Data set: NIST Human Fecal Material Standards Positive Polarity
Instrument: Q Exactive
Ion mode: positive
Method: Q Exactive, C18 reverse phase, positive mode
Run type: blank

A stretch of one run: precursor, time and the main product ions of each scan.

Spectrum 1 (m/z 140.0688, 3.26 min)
      m/z      相対強度
===================
  140.069       999
  131.975       140
  118.943        23
  116.972        66
  114.089        27
  113.964       955
  112.967        41
  111.969        84
   98.961        21
   98.097        41
   97.969        26
   95.086        21
   90.948       167
   74.097       493
   72.938       268
   72.081        21
   70.942        32
   70.066        41
   56.943       161
   55.946        22

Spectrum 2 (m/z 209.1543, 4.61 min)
      m/z      相対強度
===================
  209.154       999
  204.014        26
  193.123        37
  192.103        63
  181.098        38
  153.092        25
  151.039        76
  146.030        59
  116.119        25
  100.112        26
   84.960        50
   84.093        20
   70.065        21
   64.978        31
   63.940        21
   60.081        24
   57.070        32

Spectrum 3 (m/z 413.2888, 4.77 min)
      m/z      相対強度
===================
  413.288       999
  244.835        60
  200.208        55
  139.831        52
  129.073        46
  119.086       151
   98.933        58
   90.977        88
   64.978       179
   60.018        41
   57.904        40

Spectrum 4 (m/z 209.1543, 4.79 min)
      m/z      相対強度
===================
  209.154       999
  192.102       122
  153.092        50
  151.039        97
  146.030        54
  141.072        36
  109.102        37
   95.045        35
   86.060        32
   84.960        87
   70.066        62
   69.045        40
   64.978        51
   64.016        35
   60.081        47
   57.070        77

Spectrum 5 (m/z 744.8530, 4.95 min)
      m/z      相対強度
===================
  467.433        59
  465.907        70
  407.854        56
  357.128        61
  348.881        53
  336.928       229
  335.884        60
  333.743        59
  315.084        60
  265.839        66
  263.913        60
  200.953       999
  155.877        67
  143.165        61
  142.060        64
   64.978       514

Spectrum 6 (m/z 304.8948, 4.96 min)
      m/z      相対強度
===================
  180.103       140
  118.130        44
  115.002        45
  107.077        53
   90.977       999
   72.979        48

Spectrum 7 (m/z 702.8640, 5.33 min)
      m/z      相対強度
===================
  466.831        65
  466.338        63
  426.506        76
  362.926       120
  332.133        69
  226.952       999
  221.250        60
  180.121        73
  158.964       460
  125.107        76
  102.012        63
   91.888       214
   90.977       554

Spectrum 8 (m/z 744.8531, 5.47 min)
      m/z      相対強度
===================
  716.939        49
  670.141        53
  537.373        49
  498.691        50
  477.425        52
  408.846        53
  374.403        52
  370.044        55
  367.741        55
  364.822        55
  336.928       250
  200.953       999
  198.865        52
  197.993        51
  133.902        49
   90.977        82
   87.085        42
   64.978       574
   60.077        39

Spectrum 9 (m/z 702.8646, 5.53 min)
      m/z      相対強度
===================
  516.106        63
  362.928       111
  226.952       999
  168.982        57
  158.964       482
   92.928        55
   90.977       408
   50.977        42

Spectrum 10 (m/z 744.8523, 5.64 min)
      m/z      相対強度
===================
  581.375        49
  552.334        49
  409.239        50
  336.928       155
  293.705        42
  278.320        40
  229.958        54
  226.952        47
  200.953       999
   98.876        44
   92.874        39
   90.977        44
   77.907        40
   74.909        37
   64.978       478

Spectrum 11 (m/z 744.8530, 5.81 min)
      m/z      相対強度
===================
  713.650        51
  397.680        48
  381.749        44
  336.928       178
  315.070        44
  277.120        40
  226.952        47
  200.953       999
  183.895        43
  158.964        67
  150.177        51
  145.912        41
   64.978       623
   58.984        37
   57.980        40
   57.054        34

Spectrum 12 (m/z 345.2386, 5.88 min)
      m/z      相対強度
===================
  345.238       999
  236.909        46
  117.068        36
  104.078        34
   95.968        35
   90.977       103
   64.978       136
   58.993        35

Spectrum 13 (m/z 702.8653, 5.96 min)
      m/z      相対強度
===================
  525.270        65
  517.681        68
  423.062        71
  362.927        82
  350.279        60
  343.080        61
  330.219        66
  292.031        81
  273.903        54
  271.189        58
  254.745        55
  251.054        63
  239.093        53
  226.952       999
  215.029        56
  172.909        63
  158.965       737
  121.835        55
  117.845        58
  104.045        57
  100.022        57
   90.977       751

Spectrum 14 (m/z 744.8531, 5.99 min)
      m/z      相対強度
===================
  641.237        47
  598.612        49
  595.093        55
  557.702        53
  526.943        47
  404.914        71
  369.845        47
  348.072        52
  336.929       248
  312.380        41
  246.750        46
  226.952       100
  221.107        42
  219.903        39
  200.953       999
  193.913        39
  192.155        42
  158.965        70
   90.977        42
   64.978       608
   51.034        29

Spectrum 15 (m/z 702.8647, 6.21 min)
      m/z      相対強度
===================
  554.826        50
  487.222        45
  443.848        47
  362.927       101
  265.742        43
  235.750        46
  226.952       999
  158.964       533
  116.974        46
  115.117        44
   90.977       471

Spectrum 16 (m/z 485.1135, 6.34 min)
      m/z      相対強度
===================
  485.113       999
  434.670        58
  251.735        52
  149.873        44
  111.908        48
  100.036        46
   98.977        49
   84.055        52

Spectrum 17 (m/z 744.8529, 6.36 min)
      m/z      相対強度
===================
  404.915        76
  336.927       253
  290.217        42
  226.952        43
  202.891        47
  201.956        45
  200.953       999
  186.934        39
  112.044        39
  102.053        38
   91.887       194
   64.978       770

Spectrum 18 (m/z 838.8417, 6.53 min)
      m/z      相対強度
===================
  704.307        68
  650.130        71
  633.968        62
  446.748        62
  430.914        90
  396.873        63
  362.928       192
  226.952       999
  158.965       443
   91.889       105
   91.886       112
   90.977       438
   83.988        50
   58.915        52
   55.945        46

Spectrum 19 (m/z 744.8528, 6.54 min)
      m/z      相対強度
===================
  555.247        40
  404.916        69
  350.759        38
  336.928       245
  263.187        33
  215.758        39
  200.953       999
   91.969        35
   90.977        64
   83.884        28
   64.978       561

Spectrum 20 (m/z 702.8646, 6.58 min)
      m/z      相対強度
===================
  613.622        67
  594.629        66
  566.099        68
  362.927       124
  301.677        57
  300.247        67
  226.952       999
  218.862        63
  208.970        55
  189.089        64
  158.964       616
  118.950        55
   95.098        59
   91.887        68
   90.977       475
   79.904        56
   76.911        52
   75.883        49
   62.970        49

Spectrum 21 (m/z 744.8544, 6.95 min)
      m/z      相対強度
===================
  693.037        60
  659.211        55
  336.928       259
  327.185        50
  267.184        54
  226.952        70
  205.184        48
  200.953       999
  175.105        45
   90.977        68
   89.088        45
   67.047        39
   64.978       634
   61.040        38
   56.924        34

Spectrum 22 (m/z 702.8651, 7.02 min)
      m/z      相対強度
===================
  679.274        45
  650.097        45
  488.438        59
  468.662        42
  461.518        46
  362.927       131
  226.952       999
  158.964       590
  107.910        42
  105.863        33
  100.850        37
   99.122        33
   90.977       434
   78.036        35
   59.050        74
   57.015        31

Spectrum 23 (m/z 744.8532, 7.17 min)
      m/z      相対強度
===================
  714.632        42
  565.622        45
  548.249        47
  446.416        47
  404.914        86
  336.928       228
  309.372        41
  237.112        42
  200.953       999
  100.911        39
   95.086        34
   74.993        38
   64.978       562
   53.029        32

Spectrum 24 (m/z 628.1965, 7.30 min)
      m/z      相対強度
===================
  554.051        60
  371.103       154
  359.030       139
  357.068        85
  356.071       321
  355.071       999
  353.365        54
  300.061        64
  299.062       424
  297.083       148
  287.008        84
  286.011        91
  285.010       597
  281.052       113
  268.979       135
  227.023        83
  225.044       341
  224.064        97
  223.064       650
  167.056       113
  166.854        55
  149.045       154
  120.876        52
   91.914        49
   91.889       128
   91.886        58
   91.058       693
   73.047       818

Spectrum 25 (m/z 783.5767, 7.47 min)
      m/z      相対強度
===================
  723.669        49
  628.567        43
  594.542        49
  584.084        46
  469.037        55
  463.799        46
  414.271        86
  413.267       363
  394.302       255
  393.298       999
  387.190        46
   74.978        34

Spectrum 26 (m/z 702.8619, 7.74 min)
      m/z      相対強度
===================
  628.409        57
  573.641        59
  501.023        57
  456.944        63
  429.878        55
  362.926       119
  280.087        50
  277.700        53
  227.956        60
  226.952       999
  158.964       829
   90.977       668
   64.980        42
   59.050       102

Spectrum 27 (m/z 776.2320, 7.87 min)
      m/z      相対強度
===================
  629.883        59
  599.490        60
  445.261        60
  430.092        65
  429.090        61
  389.026        65
  371.103       237
  360.031       103
  359.029       347
  357.069        73
  356.072        96
  355.071       727
  301.060        94
  300.063       108
  299.063       683
  297.084       105
  286.010       103
  285.011       623
  282.054        58
  281.052       267
  279.862        58
  225.043       307
  223.064       470
  167.056       298
  149.045       275
   91.058       855
   73.047       999
   59.050        59

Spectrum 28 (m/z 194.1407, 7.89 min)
      m/z      相対強度
===================
  194.141       716
  179.130       174
  178.134       238
  177.114       671
  153.114       410
  152.119       302
  151.098       321
  150.103       238
  149.083       357
  138.103       256
  137.108       299
  136.088       914
  135.092       238
  124.087       221
  122.072       174
  112.087       999
  111.092       828
  110.072       528
  109.077       221
   99.055       177
   98.072       161
   97.076       319
   95.061       293
   85.076       400
   83.061       216
   70.066       317
   59.061       279
   56.050       168

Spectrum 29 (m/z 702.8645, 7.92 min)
      m/z      相対強度
===================
  362.928        62
  322.356        40
  289.201        42
  228.787        40
  227.955        43
  226.952       999
  158.965       740
  142.134        32
   90.977       648
   79.008        35
   55.947        32

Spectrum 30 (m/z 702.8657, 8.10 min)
      m/z      相対強度
===================
  598.434        30
  571.385        31
  545.585        28
  363.929        26
  362.927        75
  294.940        30
  227.955        41
  226.952       999
  203.006        25
  187.854        22
  158.964       422
   90.977       408
   59.050        45

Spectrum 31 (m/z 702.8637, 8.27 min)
      m/z      相対強度
===================
  362.927       100
  294.939        23
  227.956        36
  226.952       999
  158.964       613
   90.977       535

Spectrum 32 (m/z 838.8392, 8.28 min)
      m/z      相対強度
===================
  430.914        53
  362.927       108
  294.940        42
  227.955        33
  226.952       999
  158.964       496
   90.977       401

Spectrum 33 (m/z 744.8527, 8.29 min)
      m/z      相対強度
===================
  404.915        58
  336.928       266
  226.952        71
  201.957        24
  200.953       999
  158.964        88
   90.977       104
   64.978       599

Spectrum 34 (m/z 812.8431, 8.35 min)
      m/z      相対強度
===================
  766.049        45
  464.082        42
  425.300        41
  404.914        50
  336.927       210
  317.213        51
  301.824        41
  290.247        42
  259.024        42
  226.952       146
  201.154        36
  200.953       999
  158.965       131
   91.889        41
   90.977       124
   64.978       548
   57.979        32
   56.935        29

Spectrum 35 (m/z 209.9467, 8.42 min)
      m/z      相対強度
===================
  192.103        88
  179.216        42
  164.866        39
  151.040       119
  147.032        43
  146.030       296
  128.020        57
  125.987        59
  119.958        50
  117.960       234
  116.963        36
  107.086        33
  104.930        34
  103.880        32
   91.888        76
   90.977       158
   85.055        36
   84.960       149
   82.027        55
   70.066        54
   64.978       999
   64.016       638

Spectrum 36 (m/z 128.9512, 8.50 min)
      m/z      相対強度
===================
  113.964       750
  112.967        27
  111.969        48
   96.010        31
   88.953        22
   87.004       999
   86.007        65
   84.081        45
   84.045        74
   77.999       421
   77.001        32
